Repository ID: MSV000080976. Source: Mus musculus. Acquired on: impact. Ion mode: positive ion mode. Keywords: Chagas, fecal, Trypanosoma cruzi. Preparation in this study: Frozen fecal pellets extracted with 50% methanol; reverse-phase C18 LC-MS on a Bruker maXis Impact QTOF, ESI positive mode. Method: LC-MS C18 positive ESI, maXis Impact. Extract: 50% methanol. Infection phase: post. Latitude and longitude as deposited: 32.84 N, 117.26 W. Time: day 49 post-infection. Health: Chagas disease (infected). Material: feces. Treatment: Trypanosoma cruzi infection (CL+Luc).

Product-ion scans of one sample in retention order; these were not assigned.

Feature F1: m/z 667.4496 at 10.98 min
158.9677 78
226.9551 88
389.2501 59
395.2532 69
403.2542 59
409.2634 63
424.2719 63
431.2792 62
438.2900 101
447.2907 71
454.2868 61
460.3001 67
467.3101 80
468.3116 60
482.3145 59
496.3260 71
496.8309 63
497.3242 62
505.3261 79
525.3523 96
533.3480 68
548.3508 60
554.3737 93
563.3727 74
583.3947 61
606.4017 58
612.4161 63
667.4485 999

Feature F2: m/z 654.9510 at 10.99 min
117.0935 531
226.9561 847
233.1770 520
403.2496 738
405.2504 515
424.2799 505
438.2880 489
446.2902 633
447.2902 500
453.2919 468
468.3007 541
475.3114 604
496.3181 518
497.3242 541
504.3261 717
511.3385 520
511.8380 745
525.3538 486
540.3577 586
540.8614 557
548.3625 795
569.3766 575
584.3782 466
613.4042 502
652.4344 636
652.6931 999
652.9319 939
653.1873 706

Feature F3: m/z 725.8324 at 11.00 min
117.0949 53
175.1358 36
186.1268 27
233.1773 26
313.2010 29
351.2258 26
371.2429 26
380.2477 52
389.2509 59
409.2673 80
409.7690 36
438.2892 103
438.7892 40
447.2929 77
467.3097 93
467.8106 49
496.3304 79
496.8329 42
505.3347 66
525.3512 61
525.8539 38
554.3729 44
563.3763 57
583.3938 37
621.4175 64
679.4601 76
680.4615 30
725.8327 999

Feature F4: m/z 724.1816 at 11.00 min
117.0946 642
157.1242 309
175.1360 519
186.1263 380
233.1770 291
313.2012 305
380.2477 597
389.2520 617
409.2673 821
409.7698 295
438.2894 999
438.7902 454
447.2930 925
467.3101 953
467.8130 432
496.3315 829
496.8336 355
505.3349 789
525.3506 686
525.8523 330
554.3746 463
554.8736 299
563.3755 732
583.3927 319
621.4192 806
622.4210 276
679.4584 890
680.4622 342

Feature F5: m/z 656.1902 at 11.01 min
117.0949 44
133.0888 48
177.1162 35
381.2374 37
388.2375 33
395.2487 46
402.2573 34
410.2573 55
424.2717 75
447.2920 35
461.2929 37
467.3098 48
482.3150 53
505.3397 37
511.3334 47
511.8369 58
519.3356 43
526.3409 48
533.3458 53
555.3670 47
562.3729 39
569.3804 37
570.3673 40
591.3911 46
598.4025 35
651.4233 39
653.4439 34
656.1900 999

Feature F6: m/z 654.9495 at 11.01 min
117.0939 972
388.2408 766
395.2537 941
409.2701 756
417.2632 708
424.2744 753
439.2787 999
453.2896 968
460.2971 890
461.2897 660
467.3097 705
475.3101 828
482.3137 879
496.3238 900
497.3203 780
504.3328 637
505.3290 657
511.3356 736
526.3361 780
540.3496 739
540.8585 722
547.3688 626
569.3819 807
637.4053 667
651.4332 742
652.4304 746
652.6897 626
652.9417 848

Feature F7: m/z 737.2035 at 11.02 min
117.0955 804
175.1359 614
375.2356 493
389.2521 681
402.2603 810
409.2690 714
431.2794 858
433.2778 685
438.2898 835
447.2936 741
460.3016 948
467.3097 754
489.3228 921
489.8260 559
491.3176 483
496.3307 999
505.3353 697
518.3432 696
547.3652 563
549.3599 509
554.3743 500
563.3763 507
576.3849 549
607.4026 573
621.4165 632
665.4457 608
679.4577 622
723.4855 629

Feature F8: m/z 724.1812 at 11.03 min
117.0950 662
175.1359 480
186.1269 338
233.1774 326
313.2004 308
351.2267 300
380.2480 484
389.2521 712
409.2688 783
409.7706 419
438.2899 999
438.7910 415
447.2943 965
467.3096 979
467.8128 414
496.3316 841
496.8329 453
505.3362 816
525.3520 615
525.8553 374
554.3737 455
554.8757 308
563.3774 765
583.3948 326
583.8953 259
621.4186 815
679.4609 958
680.4633 355

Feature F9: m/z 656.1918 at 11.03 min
115.0793 35
133.0892 38
151.0896 29
175.1355 32
402.2642 30
409.2696 33
424.2713 43
438.2908 31
439.2818 32
447.2906 32
453.2919 50
460.3007 36
468.3029 55
477.3059 30
482.3107 50
489.3253 35
496.3287 30
504.3245 36
511.3357 51
525.3499 38
526.3383 40
533.3462 30
540.3577 42
547.3618 31
554.3720 33
555.3641 33
621.4132 31
656.1907 999

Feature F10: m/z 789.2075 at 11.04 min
117.0950 59
175.1365 43
233.1777 30
389.2514 30
405.2482 32
409.2715 29
417.2681 28
438.2907 56
446.2906 46
447.2896 48
463.2881 37
467.3095 39
475.3094 40
482.3173 29
496.3287 54
504.3288 43
505.3313 44
533.3447 34
562.3713 34
562.8680 28
621.4161 33
679.4617 36
725.8334 43
737.5037 37
740.1722 57
740.5065 63
740.8452 39
789.2079 999

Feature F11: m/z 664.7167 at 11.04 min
117.0945 644
158.9679 456
175.1343 519
226.9538 688
380.2470 420
409.2695 781
438.2924 627
438.7885 449
447.2905 560
460.3018 394
467.3118 999
467.8113 380
496.3308 786
496.8360 504
505.3246 382
525.3553 628
547.3638 407
554.3674 559
554.8754 380
583.3967 737
583.8959 435
612.4205 442
612.9177 394
621.4189 418
641.4423 404
644.9263 404
645.1837 635
661.4587 414

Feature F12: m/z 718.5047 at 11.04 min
99.0850 270
115.0795 271
117.0950 874
157.1069 304
157.1255 401
175.1351 659
186.1266 441
233.1779 403
313.2018 364
371.2417 326
380.2479 593
389.2517 759
409.2693 717
438.2879 786
438.7924 314
447.2939 999
467.3108 864
467.8130 344
496.3331 822
505.3354 864
525.3524 555
554.3698 428
563.3746 840
583.3944 288
621.4178 815
679.4612 799
714.9792 452
715.2286 332

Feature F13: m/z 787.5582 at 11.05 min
99.0841 524
117.0951 857
175.1365 999
233.1796 531
388.2437 470
389.2510 499
405.2488 481
409.2725 538
417.2667 483
438.2898 546
446.2874 523
447.2962 581
463.2908 533
467.3126 454
475.3094 794
496.3301 796
504.3285 785
505.3385 723
521.3322 511
525.3547 559
533.3502 625
563.3828 590
621.4281 568
679.4609 498
737.5084 646
740.1739 614
740.5169 795
753.5026 646

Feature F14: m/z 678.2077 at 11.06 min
117.0958 73
175.1364 89
380.2467 107
409.2692 103
431.2801 54
432.2655 53
433.2794 63
438.2881 144
438.7921 58
447.2898 67
460.2988 59
467.3104 84
467.8124 72
491.3163 54
496.3267 74
496.8347 65
505.3259 74
525.3503 83
554.3779 62
554.8827 52
563.3760 51
583.3975 87
612.4124 54
621.4205 53
665.4438 65
669.4089 54
675.4578 54
678.2074 999

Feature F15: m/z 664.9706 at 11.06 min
117.0959 787
133.0885 455
175.1355 591
226.9524 636
313.2037 493
380.2469 594
389.2528 450
409.2716 954
431.2811 599
438.2904 972
438.7902 563
447.2957 587
467.3095 889
489.3240 636
496.3332 958
496.8367 551
505.3308 599
525.3535 999
525.8549 548
554.3733 923
554.8777 500
563.3774 561
583.3974 879
612.4109 586
644.9355 593
645.4398 865
661.4501 620
663.4401 534

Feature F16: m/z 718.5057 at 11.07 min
99.0847 303
117.0952 818
157.1077 307
157.1267 405
175.1364 726
186.1276 389
233.1776 422
313.1996 314
351.2259 318
371.2440 312
380.2496 510
389.2540 723
409.2697 768
438.2892 797
438.7921 353
447.2957 999
467.3105 845
467.8137 302
496.3322 836
505.3359 934
525.3517 535
554.3730 319
563.3765 811
583.3975 344
621.4207 829
679.4630 867
714.9796 451
715.2294 326

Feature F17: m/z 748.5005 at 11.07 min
725.5007 919
725.8353 999
726.1697 662
726.5042 337
726.8436 129
727.1698 43
744.8438 129
745.1765 134
745.5145 99
745.8441 53

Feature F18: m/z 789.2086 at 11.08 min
99.0849 32
117.0951 53
157.1258 32
175.1360 36
186.1275 35
388.2454 30
389.2527 33
409.2719 48
417.2665 41
438.2906 65
446.2872 38
447.2950 32
467.3107 52
467.8145 33
475.3076 53
504.3275 53
504.8353 31
505.3393 36
533.3510 33
562.3696 39
563.3790 33
591.3952 34
621.4194 51
725.5012 32
725.8394 30
740.5123 32
753.4974 31
789.2084 999

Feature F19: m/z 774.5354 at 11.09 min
117.0944 44
175.1356 29
186.1285 35
409.2708 39
419.2647 31
424.2755 49
438.2900 56
447.2938 42
453.2946 59
467.3100 43
477.3054 38
482.3176 55
496.3303 38
511.3351 37
525.3500 31
525.8560 29
535.3464 31
540.3597 47
569.3817 32
621.4176 29
679.4598 36
725.4991 113
725.8364 158
726.1705 96
726.5022 41
737.5052 35
767.5135 37
774.5334 999

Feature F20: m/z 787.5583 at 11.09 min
99.0854 464
115.0792 453
117.0955 679
157.1245 509
175.1368 999
233.1761 421
409.2683 457
417.2651 541
446.2902 680
447.2988 560
463.2901 436
467.3100 657
475.3093 633
496.3322 399
504.3272 518
505.3384 633
533.3529 494
562.3669 395
563.3771 439
579.3701 396
621.4240 530
637.4147 417
679.4612 543
695.4559 545
725.5024 537
737.5090 437
740.1790 408
753.4968 397

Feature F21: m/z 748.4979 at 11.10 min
725.5009 999
725.8347 955
726.1700 645
726.5049 297
726.8388 130
727.1728 53
744.8427 139
745.1796 155
745.5153 118
745.8446 52

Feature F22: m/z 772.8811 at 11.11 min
99.0853 434
117.0946 546
157.1248 404
175.1359 504
186.1283 383
226.9543 386
233.1783 326
389.2505 338
395.2524 460
409.2692 406
419.2626 377
424.2705 409
438.2917 463
447.2919 393
453.2922 370
467.3120 422
477.3062 344
482.3175 560
496.3322 490
505.3314 426
511.3371 415
540.3598 390
569.3805 318
725.4966 888
725.8384 999
726.1670 801
737.5083 400
767.5127 362

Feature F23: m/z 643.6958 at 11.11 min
117.0949 350
133.0898 317
177.1157 370
380.7456 305
391.2307 321
403.2537 323
424.2712 373
431.2805 605
438.2825 431
447.2932 299
453.2944 466
467.3106 448
467.8141 388
475.3099 384
489.3279 388
489.8301 306
512.3346 337
525.3527 402
533.3459 426
540.3570 484
548.3621 317
563.3712 448
576.3873 479
628.9173 315
640.4092 926
640.9162 999
641.4305 961
641.9370 549

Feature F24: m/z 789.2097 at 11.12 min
99.0850 35
117.0956 64
186.1273 32
359.2220 30
380.2461 37
388.2459 36
409.2714 33
417.2671 35
438.2923 44
438.7906 34
446.2876 40
467.3095 35
475.3057 42
504.3333 50
505.3356 35
525.3518 31
533.3516 36
533.8519 30
562.3705 39
563.3755 41
591.3948 39
621.4209 34
679.4612 35
725.4969 40
725.8386 31
737.5049 42
753.5049 32
789.2086 999

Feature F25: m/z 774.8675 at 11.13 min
117.0940 64
380.2494 53
395.2552 46
409.2681 56
419.2624 51
424.2731 48
438.2921 47
438.7919 42
447.2951 46
453.2968 59
467.3101 49
482.3167 66
482.8179 40
496.3329 54
511.3387 71
525.3516 51
540.3602 59
540.8611 44
569.3756 39
598.3968 46
621.4175 46
679.4573 47
725.5021 88
725.8356 130
726.1688 98
737.5034 63
767.5138 52
774.8677 999

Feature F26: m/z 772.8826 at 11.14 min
117.0949 747
175.1355 473
226.9544 372
233.1781 331
380.2507 373
389.2553 402
409.2701 588
419.2624 449
424.2739 435
438.2899 576
447.2953 444
453.2961 657
467.3119 462
482.3171 625
482.8165 413
496.3316 476
505.3378 367
511.3401 496
540.3590 434
563.3812 369
621.4228 406
679.4594 450
725.5009 999
725.8337 938
726.1687 612
726.5074 356
737.5040 375
767.5165 487

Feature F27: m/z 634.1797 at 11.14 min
89.0643 47
90.9802 46
133.0900 49
158.9679 138
175.1370 50
226.9548 331
323.1940 31
374.2369 31
389.2485 27
395.2560 33
417.2657 58
438.2841 32
461.2964 31
496.3239 38
504.3283 29
505.3329 28
526.3476 28
540.3627 34
548.3631 27
549.3586 29
554.3728 40
569.3772 29
591.3914 46
620.4170 28
621.4125 28
631.4077 112
632.4146 64
634.1791 999

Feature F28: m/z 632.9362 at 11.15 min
90.9825 246
117.0953 197
158.9670 337
186.1291 90
226.9547 999
424.2849 150
431.2726 96
447.2948 101
453.2924 93
467.3050 110
467.8104 107
468.3030 92
482.3167 102
482.8210 92
493.3083 88
511.3358 147
519.3410 117
525.3498 94
525.8531 101
540.3568 101
548.3585 141
555.3725 87
562.3772 86
569.3779 90
629.9308 86
630.4197 196
630.9247 86
631.4067 481

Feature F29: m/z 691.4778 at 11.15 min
115.0794 215
117.0941 443
133.0906 282
175.1374 444
216.9262 361
226.9564 419
417.2694 209
425.2629 210
438.2842 270
439.2807 339
446.2865 320
447.2877 238
482.3183 255
490.3123 251
496.3364 295
505.3169 221
519.3382 253
526.3458 313
554.3681 222
555.3627 220
606.3993 275
621.4011 211
637.4183 226
678.4547 286
688.9603 570
689.2076 999
689.4628 982
689.7140 485

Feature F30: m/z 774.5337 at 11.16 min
117.0953 50
175.1364 40
380.2455 33
395.2530 35
409.2714 40
424.2751 42
438.2913 29
447.2959 38
453.2965 43
467.3110 54
482.3164 35
482.8173 29
496.3311 45
496.8356 28
511.3363 44
525.3534 29
540.3593 39
554.3759 31
569.3786 31
621.4209 36
679.4623 26
709.4760 27
725.4995 58
725.8348 70
726.1706 45
737.5095 33
767.5114 30
774.5342 999

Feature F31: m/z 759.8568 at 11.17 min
117.0949 61
157.1271 41
175.1353 40
373.2392 43
389.2520 36
409.2692 44
431.2832 51
431.7827 34
438.2904 64
447.2964 45
460.3030 47
460.8052 36
467.3145 63
489.3222 56
489.8271 34
491.3158 36
496.3319 48
505.3366 43
518.3445 59
525.3512 35
547.3654 37
563.3744 41
621.4249 38
665.4493 40
737.5048 57
740.1702 55
740.5117 81
759.8573 999

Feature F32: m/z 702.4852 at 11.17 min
87.0502 259
99.0856 253
115.0811 253
117.0950 499
133.0890 214
157.1289 291
158.9682 329
175.1367 566
226.9548 999
233.1765 255
447.2890 236
460.3037 247
467.3123 397
475.3067 255
491.3172 207
496.3321 382
504.3230 226
505.3346 343
555.3679 231
570.3759 232
621.4187 236
681.9633 356
698.9548 500
699.4614 310
699.9633 267
700.2079 235
700.4746 285
702.4819 936

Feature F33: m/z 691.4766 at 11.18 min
108.0897 366
117.0956 999
157.1245 443
175.1350 445
177.1168 395
216.9244 381
226.9541 745
389.2429 385
409.2734 549
439.2819 393
446.2891 368
454.2863 420
475.2988 377
490.3104 649
496.3324 381
504.3322 466
505.3401 389
526.3423 703
540.3596 452
541.3525 420
554.3780 391
555.3616 443
562.8774 381
584.3835 504
688.9594 556
689.2104 966
689.4564 937
689.7111 710

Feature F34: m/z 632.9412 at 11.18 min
90.9823 279
117.0964 194
158.9662 632
226.9532 999
313.2022 149
373.2333 209
389.2496 170
432.2745 166
432.7698 139
438.2910 291
446.2850 224
447.2897 159
460.2882 154
467.3114 222
467.8172 191
468.3062 144
489.3183 143
490.3207 202
496.3361 262
497.3228 146
518.3439 151
555.3701 137
563.3828 162
577.3848 216
609.3752 201
629.7698 224
630.4275 189
631.4045 433

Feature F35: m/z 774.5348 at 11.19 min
99.0856 34
117.0951 40
157.1270 25
175.1356 38
361.2242 25
395.2527 32
409.2689 50
424.2740 36
438.2904 47
447.2975 37
453.2957 49
467.3099 41
482.3159 66
496.3296 27
505.3366 32
511.3384 46
511.8401 25
525.3519 29
540.3573 32
569.3810 26
679.4619 37
709.4738 31
725.4992 32
725.8364 53
726.1718 32
737.5024 37
767.5162 39
774.5350 999

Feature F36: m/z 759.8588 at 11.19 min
117.0954 56
157.1255 28
175.1359 32
233.1777 36
373.2418 33
375.2371 36
380.2489 36
389.2545 28
409.2681 47
431.2821 60
431.7884 32
433.2777 41
438.2907 56
447.2924 41
460.3041 44
467.3100 46
489.3239 46
491.3215 33
496.3322 58
518.3459 54
525.3512 41
547.3713 35
554.3768 29
605.4106 29
679.4579 29
723.4881 31
737.5013 46
759.8598 999

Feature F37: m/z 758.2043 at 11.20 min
117.0951 999
157.1259 492
175.1364 730
186.1285 478
233.1781 598
380.2475 618
389.2530 455
402.2621 632
409.2692 610
431.2830 750
438.2913 573
447.2922 592
460.2986 633
467.3134 838
467.8123 557
489.3245 923
489.8246 574
496.3304 837
505.3419 553
518.3418 446
547.3628 559
549.3615 450
554.3716 471
563.3821 607
621.4218 485
723.4904 526
737.5056 632
755.1943 452

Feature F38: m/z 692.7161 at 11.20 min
117.0951 68
144.0807 59
226.9540 79
395.2567 47
410.2655 52
431.2863 45
438.2817 44
439.2842 42
446.2885 63
453.2900 54
460.3087 42
482.8219 44
489.3182 48
504.3237 45
511.3401 44
519.3359 53
526.8463 54
533.3499 66
554.3797 44
562.3694 61
563.3738 65
570.3755 61
598.4031 53
613.4067 46
656.4447 50
681.4525 61
689.2127 48
692.7145 999

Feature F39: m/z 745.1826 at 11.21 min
117.0961 49
157.1082 38
175.1379 42
186.1278 42
380.2491 63
389.2533 61
409.2707 96
438.2914 117
438.7919 45
447.2957 82
467.3116 89
467.8146 60
496.3319 91
496.8322 40
505.3362 70
525.3527 85
525.8571 50
554.3748 56
554.8741 39
563.3792 46
621.4197 70
679.4612 60
725.5004 393
725.8351 390
726.1693 237
726.5024 94
737.5043 83
745.1837 999

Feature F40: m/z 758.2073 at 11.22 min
117.0950 903
157.1237 479
175.1363 831
375.2375 461
380.2491 470
389.2551 552
402.2621 730
409.2696 517
431.2839 744
433.2805 725
438.2915 815
447.2938 739
460.3044 909
467.3133 999
467.8116 462
489.3244 694
496.3317 712
505.3340 510
518.3448 824
525.3536 500
547.3684 577
563.3792 632
607.4053 581
621.4232 488
665.4472 556
679.4661 628
723.4893 454
737.5009 729

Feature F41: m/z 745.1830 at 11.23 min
117.0951 37
157.1247 36
175.1362 49
186.1274 46
233.1772 42
380.2474 55
389.2517 66
409.2701 92
438.2907 101
438.7962 47
447.2948 72
467.3110 106
467.8108 40
496.3299 83
496.8349 49
505.3369 59
525.3530 90
525.8542 52
554.3727 55
563.3779 60
621.4213 46
679.4642 71
725.4971 183
725.8354 218
726.1690 141
726.5057 79
737.5037 89
745.1826 999

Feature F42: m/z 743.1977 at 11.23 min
117.0952 375
175.1367 300
186.1279 200
233.1785 241
380.2483 273
389.2531 381
409.2706 287
438.2897 474
438.7924 228
447.2956 392
467.3108 336
467.8147 237
496.3311 435
496.8329 222
505.3367 303
525.3512 367
554.3707 208
563.3788 293
621.4183 302
679.4624 369
725.5010 669
725.8332 566
726.1702 242
737.5042 300
740.1760 736
740.5079 999
740.8463 694
741.1790 282

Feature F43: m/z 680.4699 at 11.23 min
87.0489 216
117.0950 434
133.0901 292
157.1255 274
175.1390 288
233.1801 203
388.2494 209
405.2469 219
410.2601 204
461.2936 264
483.3079 197
497.3323 243
504.3297 198
511.3297 216
518.3487 206
526.3463 261
540.3644 251
562.3718 198
577.3766 342
676.9619 226
677.2136 201
677.4123 999
677.9583 422
678.2034 782
678.4154 545
678.4625 519
678.7068 217
680.4642 266

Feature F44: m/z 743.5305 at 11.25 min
117.0955 592
175.1361 379
186.1283 356
380.2502 367
389.2533 369
409.2694 653
438.2903 701
447.2951 679
467.3104 685
467.8120 379
496.3339 612
496.8362 378
505.3383 500
525.3558 542
525.8536 352
554.3734 350
563.3769 460
583.3967 298
621.4203 544
679.4637 474
725.5003 659
725.8379 722
737.5047 606
740.1758 506
740.2480 277
740.5093 999
740.8441 490
741.1805 345

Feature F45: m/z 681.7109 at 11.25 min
117.0952 57
133.0889 48
157.1241 51
175.1365 36
367.2199 45
389.2475 47
395.2523 37
412.2626 36
417.2654 45
439.2821 57
446.2877 37
453.3008 51
461.2921 37
468.3032 44
475.3060 51
496.3323 41
497.3236 46
504.3293 43
533.3459 50
555.3717 45
569.3816 45
570.3788 41
613.4106 35
627.4155 39
678.4165 41
678.4540 47
679.4568 61
681.7103 999

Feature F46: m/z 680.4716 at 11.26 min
99.0847 277
117.0953 408
157.1242 268
175.1355 309
388.2402 207
389.2523 220
403.2520 218
439.2809 272
445.2768 200
446.2889 247
461.2961 266
468.3046 280
475.3066 209
482.3216 212
504.3354 200
505.3366 203
512.3270 246
519.3408 363
526.3444 270
540.3600 230
666.2198 210
676.9545 205
677.4117 999
677.9589 295
678.2073 527
678.4221 359
678.4561 404
680.4708 231

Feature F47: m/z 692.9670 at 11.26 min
115.0793 56
117.0944 70
133.0898 55
216.9261 63
226.9548 58
380.2490 45
388.2487 52
402.2581 54
438.2901 61
447.2874 51
454.2906 47
467.3180 70
477.3141 51
483.3138 44
496.8291 46
497.3269 60
505.3328 60
525.3542 53
554.8671 47
555.3788 51
576.3870 49
583.3958 49
584.3849 47
621.4144 46
679.4591 47
681.4508 46
690.4619 48
692.9661 999

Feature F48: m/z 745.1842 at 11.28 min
117.0952 54
175.1364 42
186.1282 39
351.2286 34
380.2498 58
389.2533 60
409.2699 81
409.7718 39
438.2909 92
438.7911 40
447.2950 73
467.3116 90
467.8136 56
496.3319 79
496.8347 41
505.3387 57
525.3543 58
525.8541 38
554.3743 57
554.8754 33
563.3782 52
583.3934 32
621.4213 59
679.4632 56
725.5029 49
725.8349 35
737.5062 64
745.1836 999

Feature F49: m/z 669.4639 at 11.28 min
117.0948 60
158.9679 100
177.1155 64
226.9551 248
233.1777 69
377.2203 55
439.2794 54
446.2838 68
453.2899 59
467.3055 72
497.3196 55
497.8271 73
526.3442 90
533.3498 73
562.3698 88
577.3763 60
613.4179 64
623.4137 54
665.9578 501
666.2094 870
666.4601 999
666.7113 369
666.7809 69
666.9559 412
667.2018 293
667.4540 397
667.7177 85
667.7918 193

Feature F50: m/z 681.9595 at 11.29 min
99.0861 45
133.0895 62
409.2706 48
417.2701 54
431.2848 40
432.2744 40
433.2749 39
438.2883 43
439.2866 38
446.2903 38
447.2959 39
453.2931 59
467.3127 58
475.3115 45
496.3318 46
504.3307 52
511.3386 68
525.3484 43
526.3406 50
533.3518 45
540.3597 44
562.3765 52
584.3834 48
606.3972 45
621.4174 39
678.4553 49
679.4462 48
681.9605 999

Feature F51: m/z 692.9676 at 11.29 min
89.0634 64
117.0955 147
157.1281 61
175.1370 79
186.1260 67
226.9559 84
380.2469 60
409.2731 68
438.2903 92
447.2993 72
460.3013 89
467.3103 93
468.3067 68
489.3204 70
496.3279 85
496.8363 59
497.3177 58
505.3351 59
519.3441 75
525.3538 58
554.3800 97
583.3921 96
598.4035 57
665.4346 57
679.4624 81
681.4536 96
690.4594 83
692.9674 999
